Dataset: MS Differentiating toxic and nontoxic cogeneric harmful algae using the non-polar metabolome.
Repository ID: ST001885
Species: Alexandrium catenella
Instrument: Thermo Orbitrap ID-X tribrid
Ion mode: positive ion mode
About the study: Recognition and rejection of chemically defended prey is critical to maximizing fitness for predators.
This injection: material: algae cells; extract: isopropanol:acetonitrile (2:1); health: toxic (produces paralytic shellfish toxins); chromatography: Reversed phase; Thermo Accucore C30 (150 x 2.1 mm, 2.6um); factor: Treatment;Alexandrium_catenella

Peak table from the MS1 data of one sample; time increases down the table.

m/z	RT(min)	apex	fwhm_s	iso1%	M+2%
1364.008	4.59	6.9e5	3	65	37
431.384	4.59	3.8e5	16	-	-
610.184	4.60	1.7e6	4	27	24
667.598	4.60	6.1e5	4	35	-
905.698	4.60	5.3e5	4	-	-
694.573	4.61	2.0e6	5	44	10
774.609	4.61	1.7e6	4	59	13
736.620	4.61	1.0e6	6	61	-
671.497	4.61	8.8e5	6	38	11
906.702	4.61	6.2e5	7	-	-
750.636	4.61	6.0e5	6	37	-
625.552	4.61	5.2e5	5	-	-
1129.685	4.62	2.1e6	4	61	26
754.619	4.62	2.1e6	5	45	15
656.525	4.62	1.7e6	6	39	-
593.525	4.62	1.3e6	6	41	9
638.583	4.62	1.2e6	6	46	7
615.507	4.62	9.4e5	6	38	-
684.556	4.62	4.3e5	4	47	-
780.635	4.62	4.3e5	8	63	-
680.630	4.64	5.2e5	6	40	-
772.594	4.65	1.3e6	6	42	-
806.614	4.65	9.5e5	5	46	14
756.556	4.65	6.6e5	6	46	22
661.480	4.65	4.9e5	6	51	15
811.570	4.65	3.9e5	5	-	-
797.589	4.66	1.1e6	5	47	12
732.556	4.68	2.2e6	4	53	12
760.588	4.68	7.6e5	4	60	16
737.512	4.68	7.6e5	4	54	15
550.629	4.69	3.5e6	4	40	8
450.467	4.69	1.0e6	5	39	6
648.568	4.69	4.1e5	4	45	-
649.588	4.70	3.4e6	4	42	8
691.635	4.70	1.9e6	4	40	10
762.573	4.70	1.2e6	5	46	-
705.651	4.70	1.1e6	4	45	12
1230.035	4.70	8.9e5	4	95	46
1208.053	4.70	7.7e5	4	90	35
831.604	4.70	4.7e5	3	43	-
1138.956	4.71	1.9e6	4	81	34
958.677	4.71	5.0e5	5	61	23
495.441	4.71	4.7e5	4	28	-
705.518	4.71	4.1e5	4	116	-
535.433	4.72	3.0e6	4	35	5
800.604	4.72	2.1e6	2	43	14
530.478	4.72	7.8e5	4	35	-
814.619	4.72	6.9e5	2	-	-
694.619	4.72	6.4e5	6	45	12
1076.635	4.72	5.4e5	8	71	25
413.266	4.72	5.1e5	15	-	-
1047.877	4.73	2.3e6	4	76	28
780.576	4.73	4.6e5	7	52	-
1028.755	4.74	5.7e5	7	68	25
1057.001	4.74	4.8e5	5	90	40
987.904	4.75	1.0e6	4	84	26
843.755	4.75	1.0e6	5	50	15
788.588	4.76	1.0e6	5	-	-
511.531	4.76	3.9e5	4	30	-
526.567	4.77	1.1e6	5	41	9
497.515	4.77	1.1e6	4	33	-
498.536	4.78	3.3e6	4	34	5
475.460	4.78	2.3e6	5	28	6
993.053	4.78	1.5e6	3	59	21
1007.069	4.78	7.6e5	3	51	23
568.614	4.78	4.2e5	3	35	-
682.541	4.79	4.0e6	5	46	12
687.496	4.79	9.8e5	4	53	21
772.593	4.79	9.3e5	3	53	19
880.666	4.79	9.0e5	4	56	20
611.465	4.79	8.0e5	3	41	-
837.553	4.79	7.7e5	4	52	-
814.604	4.79	7.1e5	5	40	-
806.591	4.79	6.7e5	6	-	-
789.592	4.79	6.0e5	6	-	-
927.930	4.79	5.0e5	4	83	-
936.662	4.79	5.0e5	5	53	18
1203.029	4.80	7.5e5	3	71	41
710.572	4.80	5.9e5	4	50	-
606.509	4.81	1.9e6	4	40	9
580.614	4.81	4.2e5	7	-	-
566.598	4.81	7.6e5	6	35	-
616.551	4.81	4.8e5	4	-	-
1583.144	4.82	1.0e6	3	95	66
1137.906	4.82	5.1e5	4	78	-
1273.911	4.82	4.3e5	5	111	-
479.494	4.83	2.8e6	6	38	-
687.442	4.83	8.0e5	7	-	-
637.480	4.83	5.3e5	7	-	-
1778.371	4.83	4.6e5	2	78	-
1070.757	4.83	3.9e5	5	-	-
1075.713	4.83	3.8e5	6	-	-
1300.930	4.84	8.2e5	4	-	-
632.525	4.85	4.1e6	5	40	10
1369.938	4.85	1.2e6	4	-	-
792.606	4.85	9.6e5	6	54	-
752.661	4.85	6.8e5	7	52	-
1294.972	4.85	6.3e5	3	85	41
1326.904	4.85	4.7e5	4	61	-
722.511	4.85	4.5e5	7	39	-
736.543	4.86	4.5e6	7	48	15
707.491	4.86	2.7e6	8	-	-
1141.940	4.86	2.1e6	4	62	25
1398.989	4.86	2.0e6	4	93	57
722.527	4.86	1.2e6	7	44	18
173.449	4.86	6.9e5	7	-	-
706.496	4.87	8.4e5	4	-	-
1299.927	4.87	8.3e5	5	-	-
173.448	4.87	7.3e5	5	-	-
754.572	4.87	5.1e5	6	-	-
1301.933	4.87	4.7e5	4	-	-
1384.974	4.87	4.0e5	4	114	-
694.496	4.87	3.9e5	6	-	-
808.630	4.88	6.5e5	4	67	-
607.391	4.88	4.9e5	4	40	-
607.541	4.88	4.7e5	7	45	-
721.507	4.89	8.5e5	8	-	-
701.410	4.91	3.8e5	7	-	-
1162.870	4.93	7.7e5	5	82	34
479.392	4.94	4.5e5	3	23	-
870.682	4.95	2.1e6	4	55	17
984.692	4.95	6.8e5	4	52	18
964.666	4.95	5.1e5	14	80	-
1054.771	4.96	7.0e5	5	68	24
1068.786	4.96	4.8e5	6	82	29
1012.724	4.96	4.1e5	6	67	28
786.609	4.98	1.7e6	4	50	11
478.389	4.98	1.5e6	18	-	-
582.509	4.98	8.4e5	8	41	9
810.703	4.98	5.4e5	7	60	17
587.465	4.98	5.4e5	5	36	8
479.493	5.00	1.7e6	6	34	5
580.614	5.00	9.5e5	6	41	9
566.598	5.01	1.5e6	5	42	9
413.266	5.01	8.5e5	20	24	-
682.541	5.02	5.9e5	6	41	10
770.651	5.03	4.4e5	5	45	12
669.614	5.04	4.3e5	6	47	-
976.702	5.05	3.9e5	15	78	22
802.604	5.06	1.2e6	5	49	13
953.627	5.07	3.9e5	9	65	23
632.525	5.08	2.9e6	4	39	-
436.342	5.08	1.6e6	19	-	-
637.480	5.08	1.3e6	5	45	10
868.745	5.08	5.3e5	6	60	18
660.556	5.08	4.7e5	5	38	-
828.620	5.11	7.9e5	6	43	11
416.373	5.11	6.0e5	19	-	-
696.650	5.11	5.0e5	4	41	12
437.345	5.11	4.7e5	18	-	-
658.541	5.15	2.3e6	5	50	10
663.496	5.15	7.4e5	5	42	12
572.525	5.15	5.2e5	4	43	-
479.392	5.15	4.7e5	16	-	-
977.600	5.15	4.1e5	5	64	-
620.682	5.16	7.6e5	6	48	11
974.687	5.16	4.1e5	11	68	-
688.197	5.16	4.0e5	4	27	-
492.405	5.16	8.0e5	19	-	-
750.559	5.17	1.7e6	5	50	-
708.512	5.17	8.3e5	5	49	-
663.454	5.17	7.8e5	5	42	-
946.656	5.18	5.5e5	9	67	-
1139.809	5.19	7.2e5	4	76	31
926.786	5.19	4.9e5	7	48	20
538.538	5.22	5.1e5	2	38	-
1162.885	5.22	4.3e5	4	67	23
926.707	5.23	1.0e6	5	67	16
986.708	5.23	4.4e5	6	-	-
624.640	5.24	1.8e6	5	40	10
638.656	5.24	1.6e6	5	38	8
582.593	5.24	1.0e6	4	44	-
1134.854	5.24	7.4e5	5	62	-
537.535	5.25	2.7e6	5	38	7
1519.155	5.25	1.2e6	4	98	60
814.604	5.25	4.1e5	4	-	-
1010.708	5.26	1.3e6	5	71	28
1068.668	5.26	7.6e5	5	62	24
977.600	5.26	6.2e5	5	61	-
1812.356	5.26	5.0e5	3	101	92
1095.805	5.26	4.7e5	4	32	-
794.591	5.27	2.0e6	6	44	12
573.488	5.27	1.8e6	5	52	10
1038.739	5.27	7.2e5	4	64	-
652.532	5.27	4.4e5	4	33	-
591.498	5.28	2.6e6	4	39	-
636.556	5.28	1.7e6	5	38	8
1080.786	5.28	7.5e5	5	74	-
313.274	5.28	5.7e5	5	18	-
864.635	5.28	5.5e5	7	-	-
335.258	5.28	4.3e5	6	24	-
681.468	5.28	4.2e5	6	54	-
1203.971	5.28	4.2e6	4	84	33
720.590	5.28	2.3e6	5	47	-
799.605	5.28	1.7e6	5	45	19
1056.807	5.28	9.2e5	5	60	31
629.454	5.28	7.0e5	5	-	-
173.449	5.28	5.5e5	4	-	-
522.597	5.28	5.3e5	6	41	-
1094.802	5.28	4.7e5	5	-	-
